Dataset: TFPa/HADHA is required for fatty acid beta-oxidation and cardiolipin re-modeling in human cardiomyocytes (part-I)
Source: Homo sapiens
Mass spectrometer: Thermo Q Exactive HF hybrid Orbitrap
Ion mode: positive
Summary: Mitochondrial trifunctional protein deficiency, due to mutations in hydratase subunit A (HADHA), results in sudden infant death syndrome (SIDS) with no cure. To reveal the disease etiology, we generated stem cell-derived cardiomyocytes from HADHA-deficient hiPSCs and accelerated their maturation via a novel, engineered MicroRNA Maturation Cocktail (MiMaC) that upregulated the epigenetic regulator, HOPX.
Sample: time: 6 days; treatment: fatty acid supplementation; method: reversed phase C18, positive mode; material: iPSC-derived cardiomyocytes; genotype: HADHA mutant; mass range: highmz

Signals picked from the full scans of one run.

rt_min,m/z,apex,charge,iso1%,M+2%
5.22,1612.2070,1.1e5,-,-,-
5.22,1692.1222,5.5e4,-,-,-
5.22,1557.1749,2.5e5,-,-,-
5.22,1654.2188,2.4e5,1,103,55
5.22,1583.1903,2.2e5,-,-,-
5.22,1549.2048,2.0e5,-,-,-
5.22,1209.3692,5.0e4,-,-,-
5.22,1206.3546,4.9e4,-,-,-
5.23,1484.1897,3.2e5,1,117,-
5.23,1630.2119,2.5e5,-,-,-
5.23,1405.1107,8.5e4,-,-,-
5.24,1551.2255,2.8e5,-,-,-
5.24,1563.0834,2.3e5,-,-,-
5.24,1483.0755,1.8e5,-,-,-
5.24,1615.2071,9.6e4,-,-,-
5.24,1648.2074,6.4e4,-,-,-
5.25,1442.0972,2.6e5,1,89,38
5.25,1477.6065,2.2e5,-,-,-
5.25,1481.6477,6.9e4,-,-,-
5.26,1836.3348,2.2e5,-,-,-
5.26,1398.0278,1.6e5,1,117,50
5.26,1631.2140,1.6e5,1,50,-
5.26,1514.0765,1.5e5,-,-,-
5.26,1517.6049,1.0e5,-,-,-
5.26,1440.0455,1.0e5,-,-,-
5.27,1505.0982,2.3e5,-,-,-
5.28,1855.8462,1.4e5,-,-,-
5.28,1851.3371,1.3e5,1,94,-
5.28,1876.8461,1.3e5,-,-,-
5.28,1619.1816,3.4e5,-,-,-
5.28,1624.1386,3.2e5,-,-,-
5.28,1584.1285,2.8e5,-,-,-
5.28,1894.8535,2.0e5,-,-,-
5.29,1856.8491,2.8e5,-,-,-
5.29,1882.3547,2.5e5,-,-,-
5.29,1452.1409,1.5e5,-,-,-
5.29,1895.3683,1.2e5,-,-,-
5.29,1852.8375,9.3e4,-,-,-
5.30,1868.8522,2.0e5,-,-,-
5.30,1515.5776,1.0e5,-,-,-
5.30,1426.0502,7.7e4,-,-,-
5.31,1877.8491,1.0e5,-,-,-
5.32,1503.5756,2.4e5,-,-,-
5.33,1506.5856,3.8e5,-,-,-
5.33,1859.8750,3.1e5,-,-,-
5.33,1873.8533,2.9e5,1,39,-
5.33,1424.0444,2.6e5,1,75,-
5.33,1895.8727,2.5e5,-,-,-
5.33,1881.3533,2.3e5,-,-,-
5.33,1508.5976,2.2e5,-,-,-
5.33,1583.1106,1.9e5,-,-,-
5.33,1879.8487,1.8e5,-,-,-
5.33,1882.8575,1.1e5,2,301,-
5.33,1864.3810,1.0e5,-,-,-
5.33,1875.3772,8.9e4,-,-,-
5.34,1894.3716,1.9e5,-,-,-
5.36,1651.1647,3.2e5,-,-,-
5.36,1917.9106,3.0e5,1,135,-
5.36,1894.9093,2.9e5,-,-,-
5.36,1905.3981,2.8e5,2,124,-
5.36,1479.1211,2.6e5,-,-,-
5.38,1927.9222,3.8e5,-,-,-
5.38,1927.4290,3.4e5,-,-,-
5.39,1533.6592,1.9e5,-,-,-
5.42,1630.1225,3.6e5,-,-,-
5.42,1941.4284,3.3e5,-,-,-
5.43,1935.9265,3.5e5,1,97,-
5.43,1544.6529,2.9e5,-,-,-
5.46,1614.1673,3.5e5,1,109,-
5.46,1946.4198,3.3e5,1,81,71
5.46,1953.4350,2.9e5,1,60,100
5.46,1573.6437,2.9e5,-,-,-
5.46,1578.6439,2.7e5,-,-,-
5.46,1980.4408,2.6e5,1,190,-
5.46,1612.1582,2.5e5,-,-,-
5.46,1947.9191,2.4e5,1,112,-
5.46,1976.4491,2.3e5,2,162,-
5.46,1939.9116,2.3e5,2,118,-
5.46,1214.3880,1.6e5,-,-,-
5.46,1610.2160,1.6e5,-,-,-
5.47,1644.1850,3.7e5,-,-,-
5.47,1961.4278,3.7e5,-,-,-
5.47,1981.9294,3.6e5,-,-,-
5.47,1582.6716,3.2e5,1,134,83
5.47,1962.9263,3.2e5,1,65,86
5.47,1983.9299,3.1e5,1,87,77
5.47,1611.2005,3.0e5,-,-,-
5.47,1967.4302,2.9e5,-,-,-
5.47,1967.9357,2.9e5,1,131,-
5.47,1652.1731,2.8e5,-,-,-
5.47,1201.3746,2.7e5,2,110,-
5.47,1950.9258,2.7e5,-,-,-
5.47,1492.0765,2.6e5,-,-,-
5.47,1489.0813,2.6e5,1,72,-
5.47,1984.4141,1.5e5,2,180,-
5.47,1607.6651,1.4e5,-,-,-
5.47,1993.4392,1.1e5,-,-,-
5.48,1213.8786,3.5e5,-,-,-
5.48,1594.6604,2.8e5,1,137,-
5.48,1482.0702,2.7e5,1,75,-
5.48,1598.6392,2.4e5,1,112,-
5.48,1956.9089,2.3e5,1,172,-
5.48,1974.4384,2.2e5,2,196,-
5.49,1508.1592,2.6e5,-,-,-
5.49,1952.9090,2.2e5,-,-,-
5.49,1973.4233,2.0e5,2,130,-
5.49,1937.4058,2.0e5,-,-,-
5.49,1936.9011,1.9e5,-,-,-
5.49,1453.0930,1.8e5,-,-,-
5.49,1994.4171,1.8e5,-,-,-
5.49,1989.4329,1.8e5,-,-,-
5.49,1493.1941,1.8e5,-,-,-
5.50,1576.6314,2.0e5,1,83,-
5.50,1572.6406,2.0e5,-,-,-
5.50,1980.9193,1.6e5,-,-,-
5.50,1592.6145,1.4e5,-,-,-
5.50,1990.9375,1.4e5,-,-,-
5.50,1346.0921,3.8e5,1,86,35
5.50,1544.1120,3.1e5,-,-,-
5.50,1563.6323,2.0e5,1,97,-
5.50,1939.4117,1.5e5,-,-,-
5.50,1964.8968,1.5e5,-,-,-
5.50,1986.3952,1.1e5,-,-,-
5.51,1955.9034,1.5e5,-,-,-
5.51,1589.6246,1.3e5,1,131,-
5.51,1321.0782,1.3e5,-,-,-
5.51,1600.6338,1.1e5,-,-,-
5.51,1992.9049,8.2e4,-,-,-
5.51,1604.6200,7.6e4,-,-,-
5.52,1946.8915,1.9e5,-,-,-
5.52,1620.0979,1.9e5,1,93,-
5.52,1948.4086,1.4e5,-,-,-
5.52,1940.9034,1.4e5,-,-,-
5.52,1574.6359,1.4e5,1,74,-
5.52,1941.3953,1.2e5,1,134,-
5.52,1929.9095,1.1e5,-,-,-
5.52,1977.3986,1.1e5,-,-,-
5.52,1611.6153,1.1e5,-,-,-
5.52,1979.8964,1.1e5,-,-,-
5.52,1989.9044,9.9e4,-,-,-
5.52,1454.0966,9.6e4,-,-,-
5.52,1982.8937,9.3e4,-,-,-
5.52,1617.1170,7.2e4,-,-,-
5.52,1965.4160,1.5e5,1,82,-
5.52,1963.4037,1.4e5,-,-,-
5.52,1938.8926,1.3e5,-,-,-
5.52,1919.3907,1.1e5,-,-,-
5.52,1925.3825,1.0e5,-,-,-
5.52,1632.1184,1.0e5,-,-,-
5.52,1548.6204,9.3e4,-,-,-
5.53,1468.0706,3.3e5,1,98,-
5.53,1551.6294,1.6e5,1,76,-
5.53,1452.0885,1.5e5,-,-,-
5.53,1924.9043,1.4e5,1,99,84
5.53,1930.3950,1.0e5,-,-,-
5.53,1934.3952,9.9e4,-,-,-
5.53,1579.6283,9.6e4,1,106,-
5.53,1550.6166,8.5e4,-,-,-
5.53,1602.6154,8.1e4,-,-,-
5.53,1972.8866,7.9e4,-,-,-
5.53,1206.3550,3.9e4,-,-,-
5.54,1481.1297,2.4e5,-,-,-
5.54,1565.6405,1.4e5,-,-,-
5.54,1944.9038,1.4e5,-,-,-
5.54,1560.6347,1.1e5,1,105,88
5.54,1921.8994,9.9e4,-,-,-
5.54,1556.6345,5.0e4,-,-,-
5.56,1988.8789,5.2e4,-,-,-
5.57,1466.0500,1.7e5,1,78,-
5.57,1924.4044,1.3e5,-,-,-
5.57,1886.8635,1.2e5,-,-,-
5.57,1528.5922,1.1e5,1,110,-
5.57,1481.0316,1.1e5,-,-,-
5.57,1537.6071,9.6e4,1,135,103
5.57,1887.3714,9.5e4,1,124,-
5.57,1517.5937,9.3e4,-,-,-
5.57,1475.0984,6.3e4,-,-,-
5.57,1878.8718,5.7e4,-,-,-
5.57,1981.8668,5.6e4,-,-,-
5.57,1633.2305,5.5e4,-,-,-
5.57,1515.5912,5.3e4,-,-,-
5.57,1875.3687,5.0e4,-,-,-
5.57,1393.0243,4.8e4,-,-,-
5.57,1629.0853,4.8e4,-,-,-
5.58,1626.2344,2.2e5,-,-,-
5.58,1518.5934,1.8e5,1,29,-
5.58,1542.6087,1.7e5,2,225,-
5.58,1492.0713,1.6e5,-,-,-
5.58,1901.3705,1.5e5,2,127,-
5.58,1553.6124,1.4e5,-,-,-
5.58,1890.3686,1.2e5,2,146,-
5.58,1888.8701,1.1e5,1,128,-
5.58,1948.3726,1.1e5,-,-,-
5.58,1868.3461,1.0e5,-,-,-
5.58,1549.6024,9.9e4,1,124,-
5.58,1877.3640,9.6e4,1,102,-
5.58,1508.5741,9.0e4,-,-,-
5.58,1873.3625,8.0e4,-,-,-
5.58,1279.8247,7.5e4,1,57,-
5.58,1485.0768,2.7e5,-,-,-
